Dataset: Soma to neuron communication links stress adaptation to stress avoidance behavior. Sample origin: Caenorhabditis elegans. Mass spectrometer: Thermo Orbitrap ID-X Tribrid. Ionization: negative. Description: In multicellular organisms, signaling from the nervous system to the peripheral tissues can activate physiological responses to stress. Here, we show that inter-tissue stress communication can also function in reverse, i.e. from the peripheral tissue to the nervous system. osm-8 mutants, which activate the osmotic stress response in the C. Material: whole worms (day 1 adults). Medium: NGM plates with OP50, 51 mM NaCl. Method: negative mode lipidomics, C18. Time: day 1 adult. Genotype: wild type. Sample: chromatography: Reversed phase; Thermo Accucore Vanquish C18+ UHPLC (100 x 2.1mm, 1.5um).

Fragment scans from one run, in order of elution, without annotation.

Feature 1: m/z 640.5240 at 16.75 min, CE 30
[88.040]=5 / [241.217]=20 / [253.217]=22 / [266.248]=4 / [270.244]=13 / [294.243]=4 / [302.269]=6 / [309.316]=35 / [310.319]=2 / [337.311]=7 / [339.328]=2 / [350.341]=3 / [354.337]=22 / [355.322]=100 / [356.324]=6 / [362.341]=4 / [380.353]=11 / [396.349]=5 / [398.364]=66 / [399.367]=4 / [410.364]=50 / [411.367]=4 / [604.568]=7 / [608.565]=4 / [610.577]=2 / [622.578]=11

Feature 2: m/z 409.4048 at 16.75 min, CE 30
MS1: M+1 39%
[61.065]=13 / [61.988]=14 / [66.977]=11 / [123.874]=15 / [311.842]=12 / [409.404]=100

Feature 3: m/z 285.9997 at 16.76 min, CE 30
[59.014]=100 / [107.938]=22 / [225.979]=31

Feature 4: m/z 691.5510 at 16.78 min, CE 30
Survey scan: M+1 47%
[73.912]=90 / [76.514]=100 / [127.464]=94 / [151.941]=87 / [275.039]=84

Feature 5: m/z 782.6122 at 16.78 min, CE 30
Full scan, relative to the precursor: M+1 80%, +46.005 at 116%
[85.766]=49 / [98.618]=56 / [127.201]=50 / [141.017]=100 / [170.511]=51 / [171.442]=61 / [173.046]=58 / [308.266]=81

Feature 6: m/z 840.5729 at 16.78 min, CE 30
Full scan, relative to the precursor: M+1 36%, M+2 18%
[126.985]=7 / [128.851]=7 / [267.233]=34 / [279.232]=12 / [283.264]=36 / [295.265]=100 / [311.295]=11 / [480.310]=7 / [758.573]=40

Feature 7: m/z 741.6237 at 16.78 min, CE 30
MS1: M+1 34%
[151.891]=25 / [152.996]=33 / [167.177]=25 / [279.235]=32 / [281.249]=100 / [456.345]=26 / [631.082]=28

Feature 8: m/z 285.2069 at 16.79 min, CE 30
[59.014]=57 / [285.207]=100

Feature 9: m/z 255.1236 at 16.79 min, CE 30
[255.125]=1 / [255.197]=9 / [255.233]=100 / [255.259]=2

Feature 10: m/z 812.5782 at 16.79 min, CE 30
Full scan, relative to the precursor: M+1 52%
[281.249]=100 / [282.251]=4 / [448.317]=3 / [466.331]=8 / [730.576]=31 / [731.580]=4

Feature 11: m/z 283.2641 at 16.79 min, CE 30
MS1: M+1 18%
[83.050]=1 / [283.264]=100

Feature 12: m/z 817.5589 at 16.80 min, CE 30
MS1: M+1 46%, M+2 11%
[116.014]=8 / [122.985]=21 / [162.083]=7 / [166.012]=8 / [194.971]=7 / [278.097]=7 / [281.249]=23 / [283.264]=100 / [284.267]=9 / [344.783]=8 / [817.560]=11

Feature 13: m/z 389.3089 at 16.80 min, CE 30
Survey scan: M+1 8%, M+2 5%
[53.161]=4 / [59.014]=100 / [87.009]=5

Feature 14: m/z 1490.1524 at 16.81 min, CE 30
[267.233]=94 / [268.236]=31 / [281.249]=100 / [281.285]=8 / [282.252]=33 / [283.264]=30 / [284.270]=15 / [295.264]=90 / [296.268]=29 / [299.309]=5 / [311.295]=37 / [312.299]=10 / [448.320]=7 / [466.330]=12 / [730.573]=31 / [731.575]=26 / [758.570]=52 / [759.574]=56 / [760.568]=6 / [1173.396]=6 / [1465.991]=7

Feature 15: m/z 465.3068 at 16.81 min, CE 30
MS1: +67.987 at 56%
[59.014]=100 / [202.829]=15 / [401.142]=17 / [405.289]=21

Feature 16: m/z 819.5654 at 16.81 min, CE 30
[87.058]=29 / [179.036]=38 / [269.250]=100 / [363.813]=31 / [746.621]=33

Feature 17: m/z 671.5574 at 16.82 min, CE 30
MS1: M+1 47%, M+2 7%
[158.978]=37 / [328.200]=37 / [356.440]=34 / [611.579]=100

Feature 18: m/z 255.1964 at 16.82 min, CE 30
[255.198]=8 / [255.233]=100 / [255.259]=2

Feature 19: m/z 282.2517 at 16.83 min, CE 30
[53.570]=8 / [57.611]=9 / [62.390]=9 / [107.195]=8 / [150.019]=9 / [282.252]=100

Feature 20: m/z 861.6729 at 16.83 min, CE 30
[133.879]=6 / [168.043]=46 / [415.114]=6 / [787.630]=6 / [801.649]=100 / [802.653]=10

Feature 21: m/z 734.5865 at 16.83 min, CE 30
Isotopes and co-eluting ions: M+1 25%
[134.929]=6 / [281.250]=55 / [282.252]=100 / [283.255]=83 / [284.257]=40 / [285.262]=12 / [469.339]=8 / [734.587]=38

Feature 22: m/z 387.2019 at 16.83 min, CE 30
[59.014]=100 / [87.009]=41 / [333.123]=38 / [387.205]=50

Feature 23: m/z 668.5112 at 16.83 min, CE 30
[240.234]=4 / [270.244]=3 / [309.317]=4 / [337.314]=2 / [355.322]=4 / [380.354]=8 / [396.346]=4 / [560.540]=5 / [590.554]=3 / [608.562]=100 / [609.566]=7

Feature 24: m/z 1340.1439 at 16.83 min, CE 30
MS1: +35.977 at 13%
[281.209]=5 / [281.248]=100 / [282.253]=5 / [315.776]=3 / [448.326]=3 / [466.330]=10 / [730.575]=51 / [730.729]=3 / [731.574]=6 / [1305.391]=3 / [1320.623]=3

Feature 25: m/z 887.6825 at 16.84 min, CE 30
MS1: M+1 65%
[99.565]=79 / [211.692]=78 / [281.248]=100 / [353.605]=92 / [434.293]=82 / [639.167]=81

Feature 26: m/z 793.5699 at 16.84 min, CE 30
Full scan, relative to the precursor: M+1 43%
[281.248]=100 / [466.333]=11 / [674.870]=10 / [716.469]=12 / [730.575]=31

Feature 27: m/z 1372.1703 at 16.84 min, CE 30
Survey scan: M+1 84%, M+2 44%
[281.249]=100 / [282.252]=41 / [573.866]=10 / [730.576]=39 / [731.583]=29 / [1115.876]=11

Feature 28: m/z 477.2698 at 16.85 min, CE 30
[59.014]=100 / [66.647]=24 / [71.711]=24 / [91.422]=23 / [122.443]=27 / [194.333]=26 / [281.461]=26 / [402.447]=23

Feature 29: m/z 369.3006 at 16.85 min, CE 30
[354.885]=27 / [369.297]=100

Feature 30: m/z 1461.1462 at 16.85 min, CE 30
[267.233]=5 / [281.248]=100 / [282.252]=4 / [448.318]=2 / [466.329]=9 / [728.559]=2 / [729.560]=3 / [730.409]=2 / [730.575]=42

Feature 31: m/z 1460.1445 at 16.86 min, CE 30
[267.232]=43 / [281.249]=100 / [281.285]=7 / [295.266]=11 / [331.948]=7 / [728.564]=40 / [730.575]=16

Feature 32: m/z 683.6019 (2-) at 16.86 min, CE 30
[142.439]=12 / [145.777]=11 / [303.480]=11 / [565.299]=11 / [623.582]=100 / [714.411]=11 / [875.180]=10 / [1139.934]=11

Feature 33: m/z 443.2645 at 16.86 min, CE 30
[50.909]=40 / [59.014]=100 / [113.061]=44 / [129.892]=36 / [276.714]=43 / [358.986]=43

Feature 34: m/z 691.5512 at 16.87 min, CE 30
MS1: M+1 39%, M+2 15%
[86.559]=100 / [290.785]=98

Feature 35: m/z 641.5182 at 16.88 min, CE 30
[88.929]=63 / [170.202]=64 / [173.026]=100 / [206.024]=69 / [427.834]=72 / [470.960]=64 / [474.739]=68

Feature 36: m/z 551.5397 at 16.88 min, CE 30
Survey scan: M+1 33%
[61.988]=1 / [406.420]=1 / [480.501]=1 / [536.756]=1 / [551.541]=100

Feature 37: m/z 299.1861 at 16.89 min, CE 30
[59.014]=100 / [87.009]=47 / [133.995]=26 / [152.053]=27 / [299.190]=70

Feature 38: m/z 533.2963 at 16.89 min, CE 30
[59.014]=95 / [97.066]=84 / [415.433]=97 / [446.136]=100

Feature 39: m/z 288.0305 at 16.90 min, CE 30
[59.014]=100 / [185.963]=5 / [203.973]=8 / [227.973]=15 / [228.981]=4

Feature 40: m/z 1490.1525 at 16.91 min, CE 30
[267.233]=100 / [281.250]=61 / [380.244]=46 / [758.583]=61
